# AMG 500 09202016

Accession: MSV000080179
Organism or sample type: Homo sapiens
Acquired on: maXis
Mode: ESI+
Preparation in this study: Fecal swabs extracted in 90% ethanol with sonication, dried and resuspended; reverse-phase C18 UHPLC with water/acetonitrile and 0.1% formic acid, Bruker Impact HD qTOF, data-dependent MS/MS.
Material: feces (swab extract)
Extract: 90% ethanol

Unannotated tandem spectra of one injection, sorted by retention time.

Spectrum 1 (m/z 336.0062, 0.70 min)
```text
93.0609 (0.10),
146.0939 (0.10),
153.9455 (0.11),
168.9754 (0.15),
169.0068 (0.14),
176.9876 (0.22),
180.9838 (0.93),
182.9975 (0.19),
194.9630 (0.20),
194.9943 (0.14),
196.0049 (0.14),
197.9901 (0.11),
198.9993 (0.69),
201.9821 (0.17),
202.9843 (0.14),
203.9936 (0.11),
204.9644 (0.13),
206.9927 (0.20),
224.0007 (0.26),
226.9860 (0.19),
236.1278 (0.11),
240.9739 (0.12),
241.0054 (0.21),
242.0112 (0.15),
243.0086 (0.23),
249.9808 (0.11),
252.9740 (0.27),
267.9909 (0.18),
268.9951 (0.24),
270.0337 (0.15),
279.1436 (0.11),
283.0117 (0.12),
285.9959 (0.22),
312.0389 (0.11),
312.9867 (1.00),
313.9959 (0.13)
```

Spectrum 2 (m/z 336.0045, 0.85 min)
```text
150.0660 (0.10),
158.9537 (0.08),
161.0495 (0.10),
168.0211 (0.09),
178.0525 (0.16),
179.9710 (0.11),
180.9834 (0.43),
183.0000 (0.29),
195.0004 (0.14),
196.0071 (0.21),
198.9915 (0.30),
205.9918 (0.17),
206.9886 (0.08),
208.9839 (0.13),
211.0150 (0.11),
214.9524 (0.09),
222.0160 (0.11),
224.0010 (0.34),
225.9963 (0.27),
226.9956 (0.16),
241.0033 (0.27),
242.0147 (0.16),
246.0097 (0.08),
250.9619 (0.08),
252.9671 (0.10),
267.9908 (0.36),
268.9937 (0.18),
269.9983 (0.29),
286.0002 (0.28),
288.0687 (0.11),
293.0086 (0.13),
294.9160 (0.11),
294.9757 (0.35),
311.9906 (0.09),
312.9889 (1.00),
313.9925 (0.11)
```

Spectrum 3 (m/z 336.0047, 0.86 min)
```text
123.0257 (0.11),
132.0452 (0.11),
140.9853 (0.08),
150.0566 (0.12),
155.0166 (0.09),
162.9840 (0.13),
166.9663 (0.10),
179.9908 (0.09),
180.9821 (0.37),
184.9781 (0.14),
194.9945 (0.15),
195.1217 (0.09),
198.9942 (0.33),
208.9817 (0.57),
213.0126 (0.15),
221.9931 (0.09),
222.9966 (0.15),
223.9998 (0.28),
240.0271 (0.10),
240.9267 (0.12),
244.0114 (0.14),
251.0021 (0.09),
253.9717 (0.13),
267.9944 (0.41),
268.0751 (0.11),
269.0008 (0.18),
269.9945 (0.16),
284.0061 (0.16),
286.0049 (0.20),
291.0342 (0.11),
307.1390 (0.09),
309.0092 (0.21),
310.9929 (0.12),
312.9894 (1.00),
313.9967 (0.14),
331.9951 (0.09)
```

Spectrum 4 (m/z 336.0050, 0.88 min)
```text
122.0672 (0.15),
130.0673 (0.13),
145.0823 (0.14),
150.0008 (0.14),
170.9962 (0.12),
180.9820 (0.18),
181.9528 (0.12),
186.9337 (0.12),
186.9693 (0.20),
194.9993 (0.31),
198.9919 (0.51),
208.9751 (0.33),
212.9692 (0.14),
214.9655 (0.14),
225.0045 (0.18),
226.0029 (0.29),
241.0007 (0.22),
241.0464 (0.12),
242.9953 (0.12),
244.0206 (0.15),
247.0373 (0.15),
252.9635 (0.18),
267.9871 (0.51),
268.9991 (0.28),
269.9915 (0.14),
270.0303 (0.15),
271.9829 (0.12),
286.0035 (0.18),
287.0230 (0.12),
294.9777 (0.18),
295.9914 (0.14),
299.1687 (0.13),
309.0259 (0.21),
312.0081 (0.16),
312.9854 (1.00),
313.9870 (0.21)
```

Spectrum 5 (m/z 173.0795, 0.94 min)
```text
107.9499 (0.17),
125.9865 (0.13),
130.9642 (0.13),
132.0069 (0.11),
143.9721 (0.14),
149.9444 (0.10),
149.9597 (0.11),
150.0099 (0.16),
154.9793 (0.14),
167.9462 (0.15),
173.0811 (1.00)
```

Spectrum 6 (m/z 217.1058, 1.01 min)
```text
88.9315 (0.11),
89.0553 (0.09),
125.0334 (0.10),
151.9337 (0.06),
155.0680 (0.07),
156.1008 (0.05),
170.9118 (0.09),
173.0821 (0.15),
190.9561 (0.10),
217.1033 (1.00)
```

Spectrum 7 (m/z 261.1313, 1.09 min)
```text
105.0496 (0.11),
137.0970 (0.13),
165.1326 (0.10),
192.9935 (0.11),
225.1530 (0.12),
227.9544 (0.04),
231.8975 (0.12),
237.0512 (0.14),
243.1166 (0.14),
261.1297 (1.00)
```

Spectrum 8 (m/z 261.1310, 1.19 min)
```text
85.0644 (0.05),
100.1136 (0.10),
109.1058 (0.10),
134.8745 (0.05),
134.9184 (0.06),
135.0448 (0.06),
158.9103 (0.08),
176.0009 (0.15),
184.9499 (0.13),
243.1291 (0.10),
259.2476 (0.12),
261.1320 (1.00)
```

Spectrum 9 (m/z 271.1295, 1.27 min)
```text
100.9908 (0.09),
128.9070 (0.13),
137.0596 (0.12),
145.0199 (0.11),
161.0641 (0.13),
192.0628 (0.11),
203.9406 (0.07),
207.0552 (0.13),
224.0504 (0.11),
243.0270 (0.12),
258.8991 (0.14),
264.9248 (0.06),
265.9195 (0.05),
266.2022 (0.16),
271.1332 (1.00)
```

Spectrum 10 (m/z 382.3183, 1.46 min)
```text
85.1020 (0.04),
93.0707 (0.06),
99.0402 (0.05),
133.0366 (0.04),
148.0004 (0.04),
155.8913 (0.04),
156.1407 (0.39),
157.1422 (0.05),
159.9682 (0.03),
160.9916 (0.03),
163.0282 (0.04),
174.9878 (0.05),
183.1497 (1.00),
184.1531 (0.14),
202.1623 (0.03),
204.1080 (0.05),
213.0619 (0.04),
228.0721 (0.05),
253.8541 (0.03),
259.0214 (0.06),
261.7858 (0.03),
265.8915 (0.03),
269.8516 (0.08),
279.6938 (0.09),
283.0950 (0.07),
291.0799 (0.04),
293.1895 (0.04),
311.8197 (0.03),
313.0242 (0.06),
321.2069 (0.04),
331.2081 (0.04),
333.0761 (0.04),
334.1537 (0.04),
334.8472 (0.05),
346.0368 (0.03),
353.1627 (0.05)
```

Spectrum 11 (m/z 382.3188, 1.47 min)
```text
124.0488 (0.04),
142.0100 (0.02),
156.1389 (0.49),
157.1411 (0.02),
183.1505 (1.00),
184.0183 (0.02),
184.1506 (0.13),
189.0877 (0.06),
192.0651 (0.03),
222.0414 (0.03),
230.1083 (0.06),
252.0845 (0.02),
272.9281 (0.03),
293.1930 (0.04),
324.8865 (0.02),
331.2167 (0.05),
331.8508 (0.04),
335.1929 (0.03),
339.2215 (0.02),
355.1891 (0.02),
357.8493 (0.02),
358.0952 (0.03),
359.2390 (0.02),
365.0758 (0.04),
365.1330 (0.02),
367.3442 (0.02),
369.9268 (0.04)
```

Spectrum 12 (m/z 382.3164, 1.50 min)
```text
89.0611 (0.05),
99.0433 (0.03),
102.0901 (0.04),
116.0716 (0.05),
120.0404 (0.05),
156.1366 (0.38),
157.9873 (0.03),
168.9958 (0.05),
169.0141 (0.03),
175.0012 (0.03),
183.1116 (0.05),
183.1492 (1.00),
184.1539 (0.17),
190.9738 (0.04),
191.1532 (0.03),
205.1997 (0.03),
209.0846 (0.03),
230.1034 (0.07),
231.1075 (0.03),
269.8695 (0.05),
271.0754 (0.03),
278.0945 (0.02),
281.0989 (0.03),
291.8677 (0.04),
299.1292 (0.04),
303.0377 (0.04),
303.9929 (0.04),
321.1892 (0.04),
331.2144 (0.06),
332.2286 (0.02),
336.1767 (0.06),
339.1696 (0.03),
339.2212 (0.03),
352.1893 (0.02),
371.8743 (0.03),
375.2164 (0.03)
```

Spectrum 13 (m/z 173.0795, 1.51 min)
```text
84.9621 (0.14),
90.8997 (0.07),
102.9704 (0.07),
104.0138 (0.08),
109.1022 (0.05),
122.0143 (0.08),
127.0370 (0.05),
128.0701 (0.07),
130.9677 (0.07),
131.9275 (0.05),
134.0084 (0.06),
136.0724 (0.22),
136.9371 (0.07),
138.0657 (0.09),
145.0779 (1.00),
146.8701 (0.04),
148.9345 (0.05),
148.9791 (0.07),
150.0133 (0.27),
150.8441 (0.08),
151.9807 (0.06),
154.0771 (0.17),
159.0842 (0.16),
161.0837 (0.29),
162.0141 (0.07),
163.0110 (0.05),
163.8764 (0.03),
167.9548 (0.07),
173.0784 (0.57)
```

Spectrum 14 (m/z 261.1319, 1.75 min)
```text
205.0880 (0.10),
214.9130 (0.07),
222.0706 (0.07),
232.9418 (0.09),
236.9493 (0.07),
258.0339 (0.09),
261.1354 (1.00)
```

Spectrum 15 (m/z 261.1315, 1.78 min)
```text
133.0946 (1.00),
146.1013 (0.78),
205.0420 (0.87),
219.9406 (0.95),
229.0461 (0.81),
233.0740 (0.68),
244.9339 (0.54)
```

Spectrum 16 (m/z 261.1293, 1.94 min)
```text
128.9850 (0.05),
131.9567 (0.07),
173.9249 (0.07),
181.0370 (0.13),
183.1067 (0.09),
191.0735 (0.11),
223.0590 (0.11),
238.0886 (0.20),
257.1368 (0.07),
259.1001 (0.10),
261.1320 (1.00)
```

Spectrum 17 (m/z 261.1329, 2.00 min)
```text
79.0584 (0.12),
113.9679 (0.15),
118.9760 (0.10),
141.0003 (0.09),
149.1016 (0.17),
154.9417 (0.14),
192.9479 (0.08),
199.1262 (0.04),
202.0076 (0.12),
237.9466 (0.13),
241.9205 (0.11),
243.9404 (0.14),
259.1116 (0.09),
261.1312 (1.00)
```

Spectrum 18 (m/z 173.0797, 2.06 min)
```text
84.9604 (0.13),
96.9395 (0.06),
102.9693 (0.07),
120.9815 (0.09),
127.0027 (0.09),
127.1017 (0.13),
129.0633 (0.06),
130.9677 (0.07),
131.9301 (0.12),
131.9993 (0.09),
133.9294 (0.07),
148.9802 (0.05),
150.0147 (0.26),
154.1247 (0.11),
155.9751 (0.12),
158.1754 (0.05),
173.0795 (1.00)
```

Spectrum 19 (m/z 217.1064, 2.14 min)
```text
79.0557 (0.14),
90.9495 (0.10),
133.9741 (0.15),
142.9677 (0.11),
151.9367 (0.08),
155.0682 (0.13),
217.1045 (1.00)
```

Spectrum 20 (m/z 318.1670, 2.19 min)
```text
81.0745 (0.02),
89.0608 (0.22),
120.0458 (0.06),
133.0537 (0.06),
137.0997 (0.04),
150.0946 (0.05),
157.1023 (0.03),
170.0589 (0.04),
189.0439 (0.05),
189.1684 (0.03),
197.0842 (0.06),
202.0396 (0.04),
203.0227 (0.04),
224.0590 (0.04),
227.9146 (0.03),
235.0798 (0.03),
239.1469 (0.03),
243.9011 (0.03),
255.2309 (0.03),
266.9113 (0.04),
270.8515 (0.03),
285.1794 (0.04),
287.9637 (0.02),
295.0818 (0.06),
300.0878 (0.02),
315.8917 (0.05),
316.1596 (0.08),
318.1661 (1.00)
```

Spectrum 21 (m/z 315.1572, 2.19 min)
```text
89.0609 (0.09),
97.0642 (0.10),
122.9811 (0.06),
126.9782 (0.09),
133.0879 (0.07),
134.0873 (0.06),
145.0168 (0.08),
146.0605 (0.09),
150.9007 (0.06),
161.0642 (0.16),
163.0300 (0.06),
170.0379 (0.06),
175.0970 (0.10),
181.0387 (0.07),
186.8608 (0.05),
188.1039 (0.15),
195.0567 (0.06),
207.0573 (0.31),
214.9118 (0.06),
225.0598 (0.10),
231.0556 (0.07),
237.0735 (0.12),
251.0771 (0.28),
252.0506 (0.09),
271.1359 (0.13),
277.1047 (0.09),
278.0517 (0.09),
283.1789 (0.08),
291.9017 (0.15),
293.1394 (0.10),
294.1522 (0.09),
296.0457 (0.08),
307.9741 (0.06),
313.1694 (0.12),
313.2266 (0.08),
315.1564 (1.00)
```

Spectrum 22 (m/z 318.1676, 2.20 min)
```text
87.0468 (0.08),
89.0605 (0.04),
106.0316 (0.04),
111.1179 (0.06),
118.9670 (0.05),
131.0750 (0.08),
133.0805 (0.10),
174.9024 (0.05),
177.1123 (0.07),
181.0384 (0.05),
192.9072 (0.08),
198.8535 (0.08),
199.0932 (0.05),
204.1396 (0.04),
212.0702 (0.08),
216.8869 (0.09),
225.0424 (0.05),
228.8961 (0.07),
241.0409 (0.04),
243.1100 (0.07),
254.9128 (0.08),
255.0262 (0.05),
260.8814 (0.06),
264.8007 (0.05),
266.9079 (0.06),
272.8569 (0.05),
284.9186 (0.08),
289.0406 (0.05),
289.1104 (0.06),
316.1581 (0.12),
318.1641 (1.00)
```

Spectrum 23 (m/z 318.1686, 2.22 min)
```text
80.0545 (0.05),
87.0473 (0.04),
89.0608 (0.01),
102.0687 (0.05),
120.0484 (0.06),
124.0831 (0.04),
129.0397 (0.01),
133.0874 (0.19),
147.1181 (0.04),
175.0989 (0.03),
177.1142 (0.05),
183.0775 (0.04),
189.0442 (0.04),
199.0869 (0.05),
222.1434 (0.04),
252.0327 (0.03),
255.2222 (0.03),
261.8919 (0.02),
279.1056 (0.04),
284.9349 (0.02),
294.1424 (0.04),
316.1654 (0.09),
316.2500 (0.02),
318.1665 (1.00)
```

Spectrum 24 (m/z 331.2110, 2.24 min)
```text
82.0381 (0.09),
121.1049 (0.14),
133.0824 (0.05),
152.1458 (0.15),
166.0928 (0.11),
176.9728 (0.09),
189.0676 (0.20),
190.8715 (0.09),
200.8917 (0.11),
209.1296 (0.10),
212.9400 (0.08),
215.9035 (0.09),
223.1396 (0.06),
259.0617 (0.04),
275.2571 (0.10),
292.7629 (0.11),
297.1086 (0.07),
313.1404 (0.07),
329.1591 (0.11),
329.1848 (0.17),
329.2177 (0.13),
331.2098 (1.00)
```

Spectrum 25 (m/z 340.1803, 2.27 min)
```text
89.0590 (0.04),
111.0751 (0.03),
131.0719 (0.02),
133.0853 (0.06),
134.0912 (0.03),
140.9514 (0.03),
144.0744 (0.03),
145.0538 (0.02),
148.0212 (0.03),
171.1379 (0.02),
173.0657 (0.02),
177.1110 (0.03),
178.1143 (0.03),
184.1332 (0.02),
185.0324 (0.02),
199.0917 (0.02),
207.0585 (0.02),
221.0707 (0.02),
240.9176 (0.02),
241.8416 (0.02),
256.0580 (0.02),
274.8707 (0.02),
278.8890 (0.01),
279.1522 (0.03),
280.1180 (0.02),
289.0282 (0.03),
302.9033 (0.02),
313.1725 (0.02),
316.8629 (0.01),
333.8907 (0.03),
338.1608 (0.02),
338.6719 (0.04),
340.1799 (1.00)
```

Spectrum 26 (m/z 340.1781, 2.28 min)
```text
80.0543 (0.03),
89.0380 (0.02),
89.0634 (0.03),
97.1049 (0.03),
131.0864 (0.02),
133.0922 (0.02),
142.9804 (0.01),
144.0766 (0.03),
146.0350 (0.02),
166.0926 (0.03),
174.0769 (0.02),
175.0962 (0.03),
177.1140 (0.02),
178.9995 (0.02),
181.0360 (0.02),
188.1061 (0.02),
190.1237 (0.04),
194.0106 (0.02),
197.1583 (0.02),
207.0895 (0.02),
209.1101 (0.01),
211.0891 (0.01),
219.9588 (0.02),
222.1103 (0.01),
276.0923 (0.02),
279.0659 (0.02),
293.8493 (0.02),
297.1398 (0.03),
317.0958 (0.02),
331.2158 (0.03),
338.1710 (0.02),
338.2321 (0.01),
338.6718 (0.02),
340.1789 (1.00)
```

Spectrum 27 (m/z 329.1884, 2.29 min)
```text
80.0536 (0.21),
89.0290 (0.16),
89.0616 (0.85),
127.9869 (0.10),
133.0871 (1.00),
134.0883 (0.15),
137.0393 (0.12),
141.0696 (0.10),
147.0521 (0.10),
166.0910 (0.43),
177.1106 (0.31),
178.1234 (0.15),
190.8794 (0.19),
192.0648 (0.16),
195.1275 (0.19),
211.1019 (0.10),
215.0317 (0.12),
220.9485 (0.15),
227.0921 (0.14),
263.9037 (0.09),
281.9169 (0.12),
283.1758 (0.16),
285.1031 (0.10),
309.7983 (0.15),
310.2196 (0.10),
327.1179 (0.09),
327.1417 (0.20),
327.1860 (0.21)
```

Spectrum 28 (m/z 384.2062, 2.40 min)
```text
80.0584 (0.01),
87.0462 (0.02),
89.0605 (0.14),
90.0616 (0.02),
97.0622 (0.01),
102.0718 (0.01),
111.0700 (0.01),
117.0919 (0.01),
133.0876 (0.04),
140.0888 (0.01),
144.0773 (0.04),
145.0233 (0.01),
163.0240 (0.01),
166.0903 (0.02),
175.0964 (0.02),
177.1150 (0.05),
178.1167 (0.02),
188.1010 (0.03),
210.1160 (0.02),
210.9894 (0.01),
217.1017 (0.02),
219.1278 (0.02),
221.1483 (0.01),
232.1352 (0.01),
239.1654 (0.01),
243.1543 (0.01),
279.0957 (0.01),
282.1101 (0.01),
284.1828 (0.02),
295.0869 (0.01),
381.6980 (0.05),
382.1846 (0.02),
384.2065 (1.00)
```

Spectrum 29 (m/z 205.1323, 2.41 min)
```text
92.9488 (0.17),
114.9747 (0.17),
128.9552 (0.14),
160.0965 (0.15),
178.1239 (0.32),
178.1505 (0.06),
205.1337 (1.00)
```

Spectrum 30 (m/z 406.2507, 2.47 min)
```text
80.0549 (0.22),
87.0450 (0.17),
89.0604 (1.00),
90.0638 (0.10),
97.0614 (0.02),
102.0690 (0.18),
107.0694 (0.03),
111.0767 (0.06),
113.0606 (0.05),
120.0770 (0.07),
124.0812 (0.24),
131.0701 (0.04),
131.0908 (0.03),
133.0860 (0.72),
134.0875 (0.04),
142.0924 (0.05),
144.0811 (0.04),
146.0943 (0.07),
155.1009 (0.13),
166.0921 (0.04),
175.0958 (0.04),
177.1131 (0.35),
201.0236 (0.02),
221.1415 (0.07),
232.1354 (0.02),
237.0827 (0.02),
261.1320 (0.02),
263.1801 (0.03),
265.0649 (0.02),
283.1821 (0.03),
287.1287 (0.02),
296.0523 (0.02),
403.7093 (0.07),
404.2099 (0.04)
```
